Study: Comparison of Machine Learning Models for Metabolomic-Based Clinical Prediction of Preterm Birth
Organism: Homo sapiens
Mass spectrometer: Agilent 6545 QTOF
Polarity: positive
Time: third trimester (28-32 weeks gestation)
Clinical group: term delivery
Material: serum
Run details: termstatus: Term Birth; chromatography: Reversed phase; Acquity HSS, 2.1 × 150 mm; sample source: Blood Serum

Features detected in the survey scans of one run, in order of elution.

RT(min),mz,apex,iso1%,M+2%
1.79,269.030,4.4e3,10,-
1.79,395.058,3.4e3,-,-
1.79,166.017,3.3e3,-,-
1.79,184.027,2.7e3,-,-
1.79,210.989,1.3e3,-,-
1.79,107.541,1.3e3,-,-
1.79,373.076,8.8e2,-,-
1.79,275.047,3.6e3,-,-
1.79,72.937,2.4e3,-,-
1.79,69.033,1.5e3,-,-
1.79,56.964,1.5e3,-,-
1.79,143.001,1.3e3,-,-
1.80,69.515,1.4e3,-,-
1.80,109.023,1.3e3,-,-
1.80,225.122,9.9e2,-,-
1.80,288.074,9.3e2,-,-
1.80,193.997,1.4e3,-,-
1.81,166.049,2.1e3,-,-
1.82,206.042,5.5e3,-,-
1.82,299.106,1.4e3,-,-
1.83,293.089,3.8e3,11,-
1.83,252.038,1.1e3,-,-
1.83,168.122,1.6e3,-,-
1.84,255.083,1.9e3,-,-
1.84,233.099,9.4e2,-,-
1.84,148.038,8.8e2,-,-
1.84,189.051,1.7e3,-,-
1.85,141.049,1.1e3,-,-
1.85,89.059,1.2e3,-,-
1.88,284.112,2.4e3,-,-
1.88,143.067,2.9e3,-,-
1.90,259.078,6.9e3,10,-
1.90,116.016,6.4e3,6,-
1.90,176.127,4.3e3,9,-
1.90,137.998,1.6e3,-,-
1.91,293.146,1.7e3,-,-
1.92,210.073,1.6e3,-,-
1.92,157.046,9.2e2,-,-
1.92,275.109,4.7e3,-,-
1.93,223.105,4.7e3,-,-
1.93,202.107,9.8e2,-,-
1.93,171.020,4.5e3,-,-
1.93,149.037,1.0e3,-,-
1.94,90.091,2.7e3,-,-
1.94,119.089,1.3e3,-,-
1.94,269.112,8.9e2,-,-
1.95,303.103,1.5e3,-,-
1.97,93.010,9.6e2,-,-
1.97,231.083,7.0e3,8,-
1.97,172.133,4.1e3,-,-
1.97,181.057,1.3e3,-,-
1.97,167.002,1.3e3,-,-
1.98,167.031,4.9e3,7,-
1.98,100.075,3.4e3,-,-
1.98,139.033,2.3e3,-,-
1.98,113.523,2.4e3,-,-
1.98,145.033,2.0e3,-,-
1.98,162.058,1.8e3,-,-
1.99,245.062,2.0e3,-,-
1.99,184.094,1.4e3,-,-
1.99,231.017,1.0e3,-,-
2.00,212.089,6.5e3,10,-
2.00,204.123,3.8e3,10,-
2.00,182.079,1.7e3,-,-
2.00,273.093,1.6e3,-,-
2.00,99.033,8.8e2,-,-
2.01,223.082,1.8e3,-,-
2.01,183.062,1.6e3,-,-
2.03,418.191,6.3e3,15,-
2.04,159.529,1.0e3,-,-
2.04,253.117,9.3e2,-,-
2.05,239.077,3.6e3,-,-
2.05,261.058,1.0e3,-,-
2.05,88.076,9.2e2,-,-
2.06,83.085,1.2e3,-,-
2.06,188.128,1.4e3,-,-
2.07,201.073,1.7e3,-,-
2.07,262.127,1.0e3,-,-
2.09,159.065,1.6e3,-,-
2.11,158.026,1.0e3,-,-
2.12,221.039,8.7e2,-,-
2.13,198.073,2.6e3,-,-
2.13,122.096,1.8e3,-,-
2.16,187.094,2.1e3,-,-
2.16,122.964,1.6e3,-,-
2.18,289.124,2.5e3,-,-
2.18,191.079,1.1e3,-,-
2.18,168.063,6.4e3,-,-
2.20,227.052,1.9e3,-,-
2.20,210.112,1.7e3,-,-
2.20,101.059,1.3e3,-,-
2.20,171.062,4.7e3,-,-
2.20,232.090,9.8e2,-,-
2.21,210.073,9.8e2,-,-
2.21,162.091,1.0e3,-,-
2.21,166.047,1.0e3,-,-
2.22,247.048,2.2e3,-,-
2.22,136.086,1.8e3,-,-
2.22,299.047,1.6e3,-,-
2.22,124.028,3.0e3,-,-
2.22,139.036,2.8e3,-,-
2.22,212.000,9.6e2,-,-
2.23,155.001,6.8e3,-,-
2.23,99.044,3.5e3,-,-
2.23,277.065,1.3e3,-,-
2.23,136.028,9.7e2,-,-
2.24,98.518,1.8e3,-,-
2.24,320.096,9.0e2,-,-
2.24,267.133,1.8e3,22,-
2.25,157.047,5.9e3,6,-
2.25,240.083,1.8e3,-,-
2.27,204.123,1.7e3,-,-
2.27,168.045,2.2e3,-,-
2.30,143.067,5.1e3,-,-
2.31,141.958,5.6e3,-,-
2.31,247.128,1.4e3,-,-
2.31,158.081,1.2e3,-,-
2.33,180.063,1.6e3,-,-
2.34,132.003,6.2e3,-,-
2.34,182.985,1.4e3,-,-
2.34,81.520,9.0e2,-,-
2.35,156.063,9.2e2,-,-
2.35,203.088,6.8e3,8,-
2.35,214.117,1.5e3,-,-
2.36,152.068,1.8e3,-,-
2.36,104.008,1.2e3,-,-
2.36,149.020,1.5e3,-,-
2.37,68.993,5.3e3,-,-
2.38,84.959,3.0e3,-,-
2.40,130.086,6.0e3,-,-
2.40,228.084,3.2e3,-,-
2.40,111.091,2.8e3,-,-
2.40,158.002,2.3e3,-,-
2.40,242.099,1.4e3,-,-
2.42,89.507,6.5e3,-,-
2.42,229.104,1.1e3,-,-
2.42,246.102,9.9e2,-,-
2.43,157.096,4.8e3,-,-
2.43,279.100,8.6e2,-,-
2.45,125.986,5.6e3,-,-
2.45,94.065,9.8e2,-,-
2.46,163.033,2.4e3,-,-
2.46,188.127,1.3e3,-,-
2.46,138.091,3.0e3,11,-
2.46,202.143,2.8e3,-,-
2.46,192.065,1.5e3,-,-
2.47,136.075,1.1e3,-,-
2.47,235.136,2.0e3,15,-
2.48,334.172,9.1e2,-,-
2.49,169.047,6.9e3,7,-
2.49,275.109,5.2e3,-,-
2.49,223.082,1.2e3,-,-
2.50,215.052,1.5e3,-,-
2.50,208.096,1.0e3,-,-
2.50,256.115,1.0e3,-,-
2.51,305.084,1.4e3,-,-
2.51,226.105,9.4e2,-,-
2.51,257.099,9.0e2,-,-
2.53,172.096,1.4e3,-,-
2.53,107.049,6.4e3,-,-
2.53,188.068,5.5e3,-,-
2.53,105.070,1.4e3,-,-
2.53,225.123,1.1e3,-,-
2.53,283.164,1.0e3,-,-
2.53,198.112,8.7e2,-,-
2.54,149.059,6.3e3,12,-
2.54,210.049,4.5e3,-,-
2.54,167.067,2.2e3,-,-
2.54,118.065,1.8e3,-,-
2.55,91.054,5.4e3,8,-
2.55,93.070,2.4e3,-,-
2.55,250.038,1.9e3,-,-
2.55,282.118,1.7e3,-,-
2.55,471.229,1.2e3,26,-
2.55,273.093,1.2e3,-,-
2.56,243.083,5.4e3,-,-
2.56,77.038,4.5e3,-,-
2.56,102.046,2.5e3,-,-
2.56,119.072,1.8e3,-,-
2.57,211.057,2.1e3,-,-
2.58,310.127,1.2e3,26,-
2.59,189.043,6.8e3,7,-
2.59,87.080,2.2e3,-,-
2.60,118.046,1.8e3,-,-
2.60,175.107,1.1e3,-,-
2.60,262.082,8.6e2,-,-
2.61,124.064,1.2e3,-,-
2.61,328.138,3.5e3,-,-
2.61,92.536,2.6e3,-,-
2.62,185.078,4.0e3,-,-
2.64,90.028,8.7e2,-,-
2.66,203.052,1.7e3,-,-
2.68,90.091,3.9e3,-,-
2.68,114.091,2.6e3,-,-
2.68,159.065,1.5e3,-,-
2.68,173.080,3.2e3,11,-
2.68,204.123,2.0e3,-,-
2.68,240.101,1.5e3,-,-
2.69,158.117,4.7e3,-,-
2.71,125.071,6.8e3,6,-
